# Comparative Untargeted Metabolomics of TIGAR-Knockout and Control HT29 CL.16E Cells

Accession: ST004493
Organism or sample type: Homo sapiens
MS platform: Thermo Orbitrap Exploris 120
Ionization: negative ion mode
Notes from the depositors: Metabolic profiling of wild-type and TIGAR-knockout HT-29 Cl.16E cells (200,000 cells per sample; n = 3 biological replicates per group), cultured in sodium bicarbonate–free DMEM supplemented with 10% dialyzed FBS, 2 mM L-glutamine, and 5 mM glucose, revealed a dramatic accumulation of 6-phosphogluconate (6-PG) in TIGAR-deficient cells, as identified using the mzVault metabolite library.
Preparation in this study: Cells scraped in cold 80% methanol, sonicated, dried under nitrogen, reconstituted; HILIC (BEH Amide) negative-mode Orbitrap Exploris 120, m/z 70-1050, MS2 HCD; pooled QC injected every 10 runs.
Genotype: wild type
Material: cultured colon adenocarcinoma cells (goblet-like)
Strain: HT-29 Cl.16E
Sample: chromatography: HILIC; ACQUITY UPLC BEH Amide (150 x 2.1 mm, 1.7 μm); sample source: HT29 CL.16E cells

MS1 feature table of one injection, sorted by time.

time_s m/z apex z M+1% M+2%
61 398.1039 5.9e5 - - -
61 300.0396 5.8e5 - - -
61 479.2775 5.6e5 - - -
61 268.6005 4.7e5 - - -
61 336.3274 3.9e6 1 28 -
61 410.2213 3.5e6 1 23 38
61 297.2436 2.5e6 1 17 -
61 255.1140 2.3e6 1 19 -
61 199.0612 2.3e6 1 16 -
61 417.3371 1.6e6 1 27 -
61 515.3510 1.3e6 1 30 33
61 152.0353 9.1e5 - - -
61 301.1662 8.5e5 - - -
61 473.2824 8.1e5 - - -
61 417.2504 6.5e5 - - -
61 226.0357 5.4e5 - - -
61 498.2894 5.1e6 1 32 5
61 76.9700 4.9e6 - - -
61 289.1017 4.2e6 1 16 -
61 335.1866 4.2e6 1 28 -
61 79.9573 4.1e6 - - -
61 519.2519 3.8e6 1 33 29
61 116.9286 3.2e6 - - -
61 479.3741 2.9e6 1 27 -
61 171.1391 2.6e6 - - -
61 256.1919 2.2e6 - - -
61 503.2813 1.8e6 1 36 -
61 85.0295 1.7e6 - - -
61 187.0975 1.4e6 - - -
61 242.1034 1.3e6 - - -
61 143.0714 1.1e6 - - -
61 558.2556 1.1e6 1 34 -
61 295.2280 9.1e5 - - -
61 169.0870 8.4e5 - - -
61 171.1027 8.2e5 - - -
61 230.0459 8.0e5 - - -
61 171.0663 7.7e5 - - -
61 101.0608 7.0e5 - - -
61 277.0137 6.6e5 - - -
61 256.0205 6.4e5 - - -
61 511.3046 6.1e5 - - -
61 291.1603 6.0e5 - - -
61 395.2436 5.9e5 - - -
61 381.3159 5.6e5 - - -
61 271.2278 5.4e5 - - -
61 201.0769 5.1e5 - - -
61 738.5082 4.8e5 - - -
61 269.2123 4.9e6 1 18 -
61 241.1194 3.0e6 1 16 -
61 282.2803 2.8e6 1 18 -
61 526.2810 2.1e6 1 32 -
61 337.3114 2.1e6 1 24 -
61 323.1157 2.0e6 2 31 -
61 352.3215 1.4e6 1 27 -
61 447.0900 1.3e6 1 31 -
61 331.2676 1.2e6 - - -
61 268.1303 1.2e6 - - -
61 95.9761 9.7e5 - - -
61 127.0765 9.1e5 - - -
61 239.1038 8.4e5 - - -
61 211.1704 8.1e5 - - -
61 276.0297 7.6e5 - - -
61 288.1276 6.5e5 - - -
61 712.4927 6.5e5 1 41 -
61 419.3527 6.3e5 - - -
61 157.0870 6.2e5 - - -
61 495.2727 6.0e5 - - -
61 119.0350 5.9e5 - - -
61 312.1567 5.9e5 - - -
61 967.5572 5.2e5 - - -
61 457.1500 5.2e5 - - -
61 87.0451 5.2e5 - - -
61 366.1665 5.1e5 - - -
61 197.0931 5.1e5 - - -
61 241.0720 4.9e5 - - -
61 182.0208 4.8e5 - - -
62 192.0489 4.0e6 1 10 -
62 310.1409 2.9e6 1 14 -
62 80.9743 2.6e6 - - -
62 866.5383 1.9e6 1 63 20
62 483.2737 1.7e6 1 30 13
62 350.3059 1.5e6 - - -
62 449.0871 1.4e6 1 26 33
62 203.0866 1.1e6 - - -
62 248.0347 1.1e6 - - -
62 208.0649 9.4e5 - - -
62 99.0087 8.2e5 - - -
62 187.0612 7.5e5 - - -
62 337.2056 7.3e5 - - -
62 279.2329 7.1e5 - - -
62 312.1722 6.8e5 - - -
62 277.1446 6.8e5 - - -
62 293.2123 6.7e5 - - -
62 436.2622 5.9e5 - - -
62 345.1853 5.4e5 - - -
62 305.2487 4.9e5 - - -
62 74.0070 4.8e5 - - -
62 327.1803 4.8e5 - - -
62 202.0788 4.6e6 1 13 -
62 254.2490 4.5e6 1 14 -
62 119.0170 2.8e6 1 6 -
62 186.1135 2.2e6 - - -
62 248.0800 2.0e6 - - -
62 212.0120 1.7e6 1 14 33
62 393.2772 1.6e6 1 34 38
62 278.2490 1.5e6 - - -
62 81.9721 1.3e6 - - -
62 109.9420 9.1e5 - - -
62 186.0771 8.8e5 - - -
62 293.1799 7.0e5 - - -
62 324.2909 6.5e5 - - -
62 421.2261 6.2e5 - - -
62 140.9864 6.1e5 - - -
62 342.1553 5.8e5 - - -
62 249.0187 5.7e5 - - -
62 173.0456 5.2e5 - - -
62 225.0517 5.2e5 - - -
62 224.0929 5.0e5 - - -
62 381.2312 4.9e5 - - -
62 391.2616 4.8e5 - - -
62 378.1402 4.7e5 - - -
62 451.2828 7.8e5 - - -
62 365.2458 7.5e5 - - -
62 95.9802 7.2e5 - - -
62 253.2174 6.9e5 - - -
63 76.9700 5.0e6 - - -
63 99.0087 1.2e6 - - -
63 383.0558 1.0e6 - - -
63 481.2570 9.7e5 - - -
63 450.1896 5.4e5 - - -
63 120.9755 1.4e6 - - -
63 89.9655 1.1e6 - - -
63 299.2592 1.1e6 - - -
63 248.5818 8.7e5 - - -
63 155.1078 4.7e5 - - -
63 137.9406 5.5e6 - - -
63 296.2596 4.0e6 1 19 -
63 205.0481 1.5e6 - - -
63 135.0452 9.6e5 - - -
63 502.2937 8.0e5 - - -
63 120.9732 7.0e5 - - -
64 555.2729 6.9e5 1 39 -
64 221.0222 6.0e5 - - -
64 240.0561 5.6e5 - - -
64 197.1547 1.3e6 - - -
64 161.0357 6.3e5 - - -
64 226.1813 6.2e5 - - -
64 240.9594 5.6e5 - - -
64 324.2545 5.1e5 - - -
64 294.2439 2.7e6 1 18 -
64 121.9803 6.9e5 - - -
64 93.0346 5.3e5 - - -
64 125.0164 1.4e6 - - -
64 310.2389 1.3e6 1 19 -
64 292.2283 1.2e6 1 22 -
64 559.5210 1.0e6 1 47 -
65 149.0608 2.2e6 1 9 -
65 212.0120 1.3e6 - - -
65 557.5053 6.2e5 1 40 -
65 279.1238 3.1e6 1 20 -
65 449.1734 2.9e6 1 29 33
65 509.2885 2.1e6 1 24 -
65 827.4013 2.0e6 1 54 17
65 85.0295 1.6e6 - - -
65 145.0507 9.0e5 - - -
65 115.0401 8.5e5 - - -
65 456.2026 7.9e5 1 34 -
65 288.0766 6.0e5 2 39 -
66 433.2029 1.5e6 1 26 -
66 413.1966 7.5e5 1 37 -
66 97.0295 4.8e5 - - -
66 262.0124 1.4e6 1 14 -
66 298.2752 2.1e6 1 28 -
66 178.0180 6.8e5 - - -
66 261.0187 5.1e5 - - -
67 278.2490 3.4e6 1 19 -
67 121.0295 1.8e6 - - -
67 195.0411 1.2e6 - - -
67 163.0764 7.3e5 - - -
67 276.2333 5.4e5 - - -
67 183.1390 2.2e6 1 13 -
67 160.9115 1.4e6 - - -
67 666.0019 7.2e5 - - -
67 614.3828 4.8e5 1 37 -
67 260.0154 4.2e6 - - -
67 212.0023 1.8e6 - - -
67 153.9816 1.2e6 - - -
67 483.2728 7.3e5 1 22 -
67 143.1078 6.7e5 - - -
67 370.3322 6.4e5 - - -
67 195.0411 4.1e6 1 10 -
67 121.0295 3.7e6 1 9 -
68 481.2570 6.0e5 1 22 -
68 152.0023 6.5e5 - - -
68 470.1818 5.7e5 1 26 -
68 184.1343 5.1e5 - - -
68 196.0285 9.1e5 - - -
68 271.2279 5.7e5 - - -
68 463.1527 5.3e5 1 36 46
69 119.0170 2.5e6 - - -
69 116.9286 1.9e6 - - -
69 312.2545 1.6e6 1 20 -
69 623.4165 9.7e5 1 36 -
69 667.9986 7.1e5 1 37 35
69 170.1186 5.9e5 - - -
69 76.9700 4.8e6 - - -
69 215.0020 4.3e6 1 10 -
69 182.9672 5.9e5 - - -
69 197.0011 3.8e6 - - -
70 270.1170 7.1e5 - - -
70 205.1598 6.5e5 1 13 -
70 143.1078 2.2e6 1 9 -
70 395.2435 2.8e6 1 28 -
70 166.0622 2.0e6 1 8 -
70 431.2203 9.2e5 1 25 28
70 184.0698 1.6e6 - - -
70 158.9118 1.5e6 - - -
71 194.0571 7.5e5 - - -
71 253.0401 7.9e5 - - -
71 433.3320 4.7e5 1 33 -
71 197.0011 5.5e6 - - -
71 583.3601 4.9e6 1 30 8
71 119.0170 2.4e6 - - -
71 198.9981 2.0e6 1 14 -
71 169.1234 1.3e6 1 11 -
71 149.0608 9.5e5 - - -
71 429.1238 8.7e5 1 21 65
72 137.9406 5.2e6 - - -
72 435.3589 1.0e6 1 25 -
72 515.2645 6.0e5 1 37 -
72 619.3368 7.2e5 1 38 32
73 551.2418 6.9e5 1 34 31
73 358.1865 1.2e6 1 17 -
73 813.4774 9.6e5 1 42 35
73 465.1684 3.1e6 1 26 33
73 429.1915 5.5e5 1 21 -
73 127.0134 3.2e6 - - -
73 252.0433 2.1e6 1 14 34
73 114.9363 8.3e5 - - -
73 198.0045 5.6e5 - - -
74 314.2702 1.5e6 1 25 -
74 350.2461 7.6e5 1 19 37
74 857.5033 9.3e5 1 45 29
74 126.0197 8.6e5 - - -
76 901.5297 8.0e5 1 44 34
76 181.0062 5.7e5 1 18 31
76 208.0364 5.6e5 - - -
76 695.4872 5.0e5 1 40 26
77 945.5558 5.1e5 1 59 43
77 447.2152 4.1e6 1 28 28
77 92.9280 2.2e6 - - -
77 94.9251 1.5e6 - - -
77 79.9573 9.5e5 - - -
78 735.4823 5.8e5 1 49 31
79 92.9280 2.4e6 - - -
79 134.0472 6.5e5 - - -
80 275.0344 1.7e6 1 13 8
80 184.9379 6.6e5 - - -
80 493.1270 6.6e5 - - -
80 114.9363 5.8e5 - - -
81 375.1575 2.5e6 1 23 32
81 108.9020 7.8e5 - - -
81 92.9280 3.1e6 - - -
82 505.3776 7.5e5 - - -
82 758.4728 9.8e5 1 46 27
82 110.8990 5.7e5 - - -
82 359.2101 1.3e6 - - -
82 478.2939 7.5e5 - - -
82 567.2368 7.4e5 1 38 35
82 304.0940 2.3e6 1 27 -
82 452.2780 1.1e6 1 30 -
82 445.1865 7.4e5 - - -
82 181.0062 6.9e5 - - -
82 476.2782 6.7e5 - - -
82 303.1386 5.9e5 - - -
82 198.0326 5.2e5 - - -
82 461.1815 4.8e5 - - -
83 236.0929 4.9e6 1 17 -
83 509.1219 2.0e6 1 25 27
83 444.2236 1.9e6 1 24 -
83 96.9698 1.9e6 - - -
83 443.1709 1.4e6 1 26 22
83 471.3246 1.2e6 1 25 30
83 320.1352 9.5e5 - - -
83 268.1323 8.0e5 - - -
83 277.1558 5.8e5 - - -
83 197.0568 5.6e5 - - -
83 202.1085 4.9e6 1 9 -
83 772.5287 3.9e6 1 47 -
83 459.1658 2.6e6 1 24 -
83 774.5451 2.2e6 1 57 23
83 480.2005 1.6e6 1 25 32
83 364.2254 1.4e6 1 19 31
83 243.1714 1.1e6 - - -
83 343.0883 1.0e6 - - -
83 200.0499 9.6e5 - - -
83 98.9668 8.5e5 - - -
83 270.2076 8.4e5 - - -
83 966.5543 8.3e5 1 53 -
83 229.1346 7.8e5 - - -
83 804.4721 7.4e5 - - -
83 641.2110 6.6e5 - - -
83 169.0619 6.4e5 - - -
83 98.0247 6.4e5 - - -
83 348.1140 6.2e5 - - -
83 311.1267 5.7e5 - - -
83 597.3397 5.7e5 - - -
83 136.8917 5.1e5 - - -
83 369.1681 5.1e5 - - -
83 497.1582 5.6e6 1 34 30
83 764.5242 4.9e6 1 51 24
83 788.5239 2.4e6 1 51 -
83 202.0788 2.2e6 1 18 -
83 469.3645 1.4e6 1 27 -
83 700.5292 1.3e6 1 55 -
83 405.1681 1.3e6 - - -
83 760.4927 1.3e6 1 46 -
83 734.5135 1.2e6 1 53 -
83 80.0557 1.1e6 - - -
83 760.5285 9.8e5 1 58 -
83 82.9464 9.5e5 - - -
83 790.5398 7.8e5 1 56 -
83 382.2724 7.4e5 - - -
83 736.5286 7.1e5 - - -
83 718.4819 6.9e5 1 36 -
83 778.4561 6.8e5 - - -
83 505.3452 6.5e5 - - -
83 315.1750 5.5e5 - - -
83 519.3540 5.5e5 - - -
83 858.4903 5.1e5 - - -
83 225.0517 4.9e5 - - -
83 402.1433 4.9e5 - - -
83 881.5187 5.8e6 1 53 -
83 475.1608 5.2e6 1 30 -
83 192.0666 4.8e6 1 12 -
83 909.5501 3.9e6 1 54 -
83 742.5395 2.9e6 1 62 -
83 736.4927 2.7e6 1 47 -
83 683.3761 2.7e6 1 33 -
83 511.1376 2.6e6 1 33 40
83 911.5655 2.1e6 1 55 16
83 738.5087 2.0e6 1 50 -
83 672.4976 1.9e6 1 41 -
83 74.0247 1.9e6 - - -
83 224.0677 1.8e6 - - -
83 346.1169 1.8e6 - - -
83 698.5132 1.7e6 1 39 -
83 740.5242 1.7e6 1 38 -
83 277.0961 1.6e6 - - -
83 734.4770 1.5e6 1 45 -
83 843.5391 1.3e6 1 60 -
83 327.0674 1.1e6 - - -
83 664.4349 1.1e6 1 45 -
83 220.0649 1.1e6 - - -
83 283.0508 1.1e6 - - -
83 907.5343 1.0e6 1 60 -
83 690.4504 1.0e6 1 57 -
83 869.5550 9.7e5 1 57 -
83 666.4511 9.7e5 1 62 -
83 264.0216 9.3e5 - - -
83 712.4927 8.9e5 1 46 -
83 366.2776 8.5e5 - - -
83 867.5392 8.1e5 1 54 -
83 331.1068 8.0e5 - - -
83 667.1902 7.1e5 - - -
83 203.0866 6.3e5 - - -
83 227.0674 6.2e5 - - -
83 343.2055 5.7e5 - - -
83 279.0932 5.3e5 - - -
83 188.0353 4.8e5 - - -
83 348.1017 4.8e5 - - -
83 228.0449 4.8e5 - - -
84 835.5344 5.2e6 1 51 13
84 861.5498 3.7e6 1 43 -
84 857.5185 3.7e6 1 57 -
84 833.5187 3.3e6 1 57 -
84 863.5656 2.4e6 1 51 14
84 686.4767 2.1e6 1 44 -
84 688.4929 1.5e6 1 38 -
84 333.1111 1.4e6 1 21 39
84 855.5033 1.1e6 1 48 -
84 716.5242 1.1e6 1 45 -
84 338.2469 7.7e5 - - -
84 229.1558 6.8e5 - - -
84 390.1796 5.6e5 - - -
84 285.1262 2.9e6 1 19 -
84 807.5032 2.8e6 1 46 -
84 354.2029 1.3e6 1 22 -
84 178.0510 1.1e6 - - -
84 805.4881 5.5e5 1 68 -
84 398.2657 5.1e5 - - -
85 527.2993 5.2e5 1 33 37
85 208.0649 2.7e6 1 9 -
86 92.9280 4.6e6 - - -
86 94.9251 3.2e6 - - -
86 96.9221 6.1e5 - - -
86 826.5532 4.9e5 1 53 20
87 176.0387 4.8e5 - - -
88 256.9973 1.3e6 - - -
88 198.0343 1.1e6 - - -
